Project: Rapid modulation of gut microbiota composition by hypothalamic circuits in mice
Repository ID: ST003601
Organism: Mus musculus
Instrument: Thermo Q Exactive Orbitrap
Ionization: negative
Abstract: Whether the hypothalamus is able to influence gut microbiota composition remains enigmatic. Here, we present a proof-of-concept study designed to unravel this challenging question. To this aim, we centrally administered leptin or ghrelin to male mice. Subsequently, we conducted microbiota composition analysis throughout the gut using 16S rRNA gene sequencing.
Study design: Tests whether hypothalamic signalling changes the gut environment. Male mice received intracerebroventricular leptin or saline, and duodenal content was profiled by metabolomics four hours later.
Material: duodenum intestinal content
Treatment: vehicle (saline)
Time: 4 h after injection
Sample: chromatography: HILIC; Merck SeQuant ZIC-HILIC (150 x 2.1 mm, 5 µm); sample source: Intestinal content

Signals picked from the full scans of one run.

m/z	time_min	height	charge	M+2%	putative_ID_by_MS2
299.0984	8.61	1.2e6	1	-
266.0880	8.67	2.8e6	1	-
128.0367	8.67	2.3e6	-	-
149.9956	8.67	2.1e6	-	-
364.1882	8.67	1.0e6	-	-
220.0831	8.67	1.0e6	-	-
201.1253	8.72	3.8e6	-	-
235.0728	8.72	2.6e6	-	-
167.0222	8.77	4.5e7	-	-
747.5674	8.77	5.6e6	1	11
80.9752	8.77	2.5e6	-	-
202.9985	8.77	1.2e6	-	-
737.5390	8.83	1.8e6	1	32
217.0490	8.88	6.9e6	-	-
82.9723	8.88	6.7e6	-	-
357.0894	8.88	5.8e6	1	4
318.0613	8.88	3.2e6	-	-
203.0834	8.88	2.6e6	-	-
219.0460	8.88	2.1e6	-	-
235.1091	8.88	1.7e6	-	-
414.2358	8.88	1.5e6	-	-
578.3024	8.88	1.2e6	-	-
91.0044	8.94	1.6e8	1	-
256.0596	8.94	4.4e7	1	31
175.0258	8.94	7.2e6	1	-	C6H7O6-
554.3029	8.94	6.5e6	1	30
564.3315	8.94	4.8e6	1	-	LPC 18:2, C26H50NO7P [M+HCOO]-
226.9970	8.94	4.5e6	1	-
154.9998	8.94	1.3e6	-	-
283.0784	8.94	1.2e6	-	-
634.3221	8.99	1.0e6	-	-
296.6172	9.05	4.3e7	2	-
558.3341	9.05	7.7e6	1	30
594.2414	9.05	6.6e6	1	7
568.3627	9.05	4.9e6	1	-	LPC 18:0, C26H54NO7P [M+HCOO]-
297.6151	9.05	2.7e6	2	-
556.3185	9.05	1.2e6	1	-
80.9754	9.10	3.3e7	1	64
530.3014	9.10	2.3e7	1	28
540.3298	9.10	1.2e7	1	-	LPC 16:0, C24H50NO7P [M+HCOO]-
